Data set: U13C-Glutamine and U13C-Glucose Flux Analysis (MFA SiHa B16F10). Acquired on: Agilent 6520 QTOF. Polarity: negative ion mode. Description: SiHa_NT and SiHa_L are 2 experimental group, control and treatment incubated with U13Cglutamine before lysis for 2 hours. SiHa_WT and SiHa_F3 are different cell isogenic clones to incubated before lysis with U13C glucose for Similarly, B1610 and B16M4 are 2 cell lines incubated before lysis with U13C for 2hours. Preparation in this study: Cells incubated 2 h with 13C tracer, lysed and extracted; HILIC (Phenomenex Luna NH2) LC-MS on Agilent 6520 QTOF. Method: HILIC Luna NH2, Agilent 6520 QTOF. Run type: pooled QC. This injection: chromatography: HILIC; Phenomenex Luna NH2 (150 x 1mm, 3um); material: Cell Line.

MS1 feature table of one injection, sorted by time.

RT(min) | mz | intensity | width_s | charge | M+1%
31.28 | 291.097 | 1.6e3 | 4 | - | -
31.32 | 850.615 | 1.2e3 | 61 | - | -
31.33 | 729.562 | 2.8e3 | 99 | - | -
31.35 | 872.658 | 1.5e3 | 29 | - | -
31.37 | 192.906 | 1.8e3 | 136 | - | -
31.38 | 120.036 | 1.3e3 | 25 | - | -
31.40 | 176.896 | 2.0e3 | 154 | - | -
31.40 | 874.644 | 1.4e3 | 45 | - | -
31.42 | 882.589 | 1.2e3 | 61 | - | -
31.45 | 202.054 | 1.5e3 | 63 | - | -
31.48 | 874.634 | 1.5e3 | 68 | - | -
31.48 | 494.946 | 1.1e3 | 55 | - | -
31.52 | 233.050 | 1.7e3 | 9 | - | -
31.52 | 260.920 | 1.5e3 | 115 | - | -
31.53 | 249.031 | 2.6e3 | 37 | - | -
31.53 | 196.995 | 1.3e3 | 49 | - | -
31.55 | 806.989 | 1.7e3 | 374 | - | -
31.55 | 288.909 | 1.2e3 | 6 | - | -
31.63 | 277.121 | 1.3e3 | 40 | - | -
31.65 | 880.022 | 1.2e3 | 255 | - | -
31.67 | 291.098 | 1.6e3 | 9 | - | -
31.72 | 872.647 | 1.4e3 | 29 | - | -
31.73 | 367.243 | 1.4e3 | 135 | - | -
31.75 | 211.078 | 3.2e3 | 86 | 1 | 25
31.75 | 379.909 | 1.6e3 | 160 | - | -
31.77 | 286.914 | 2.2e3 | 20 | - | -
31.77 | 873.659 | 1.5e3 | 33 | - | -
31.80 | 409.240 | 1.5e3 | 61 | - | -
31.80 | 820.594 | 1.3e3 | 85 | - | -
31.85 | 599.234 | 1.7e3 | 199 | - | -
31.90 | 345.013 | 1.6e3 | 54 | - | -
31.90 | 318.148 | 1.5e3 | 64 | - | -
31.90 | 263.105 | 1.2e3 | 14 | - | -
31.92 | 872.656 | 1.2e3 | 11 | - | -
31.93 | 272.103 | 1.4e3 | 43 | - | -
31.95 | 443.129 | 1.2e3 | 76 | - | -
31.97 | 195.034 | 1.9e3 | 56 | - | -
32.05 | 120.037 | 1.3e3 | 29 | - | -
32.13 | 209.067 | 1.8e3 | 10 | - | -
32.13 | 195.909 | 1.7e3 | 9 | - | -
